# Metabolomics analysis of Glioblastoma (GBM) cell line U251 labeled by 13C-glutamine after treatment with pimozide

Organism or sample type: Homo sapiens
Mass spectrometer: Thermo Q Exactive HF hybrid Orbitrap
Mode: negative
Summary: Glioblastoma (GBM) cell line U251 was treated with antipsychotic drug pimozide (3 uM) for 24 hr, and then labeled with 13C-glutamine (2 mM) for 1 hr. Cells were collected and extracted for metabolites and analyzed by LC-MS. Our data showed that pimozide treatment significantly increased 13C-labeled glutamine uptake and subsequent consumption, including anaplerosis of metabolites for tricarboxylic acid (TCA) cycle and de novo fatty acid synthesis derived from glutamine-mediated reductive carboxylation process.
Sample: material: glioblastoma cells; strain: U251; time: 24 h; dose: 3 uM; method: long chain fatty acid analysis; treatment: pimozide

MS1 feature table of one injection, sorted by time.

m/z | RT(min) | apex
518.181 | 5.04 | 2.6e5
793.503 | 5.04 | 2.5e5
716.522 | 5.04 | 2.0e5
200.904 | 5.04 | 1.8e5
795.510 | 5.04 | 1.6e5
643.287 | 5.04 | 1.4e5
231.968 | 5.04 | 1.3e5
248.973 | 5.04 | 9.7e4
204.904 | 5.05 | 5.3e5
743.486 | 5.05 | 5.2e5
202.904 | 5.05 | 3.8e5
201.905 | 5.05 | 3.2e5
198.906 | 5.05 | 2.9e5
622.168 | 5.05 | 2.8e5
769.497 | 5.05 | 2.6e5
206.906 | 5.05 | 2.0e5
217.003 | 5.05 | 1.9e5
203.905 | 5.05 | 1.9e5
208.931 | 5.05 | 1.7e5
398.915 | 5.05 | 1.5e5
202.987 | 5.05 | 1.4e5
325.185 | 5.05 | 1.4e5
213.056 | 5.05 | 1.4e5
300.964 | 5.05 | 1.3e5
286.946 | 5.05 | 1.2e5
216.965 | 5.05 | 1.2e5
473.280 | 5.05 | 1.2e5
624.168 | 5.05 | 1.2e5
211.919 | 5.05 | 1.2e5
305.081 | 5.05 | 1.1e5
635.192 | 5.05 | 1.1e5
200.961 | 5.05 | 1.1e5
194.916 | 5.05 | 1.1e5
285.000 | 5.05 | 1.0e5
340.894 | 5.05 | 9.5e4
206.945 | 5.05 | 9.1e4
241.218 | 5.05 | 8.9e4
225.934 | 5.05 | 8.8e4
238.969 | 5.05 | 8.7e4
636.186 | 5.05 | 4.9e5
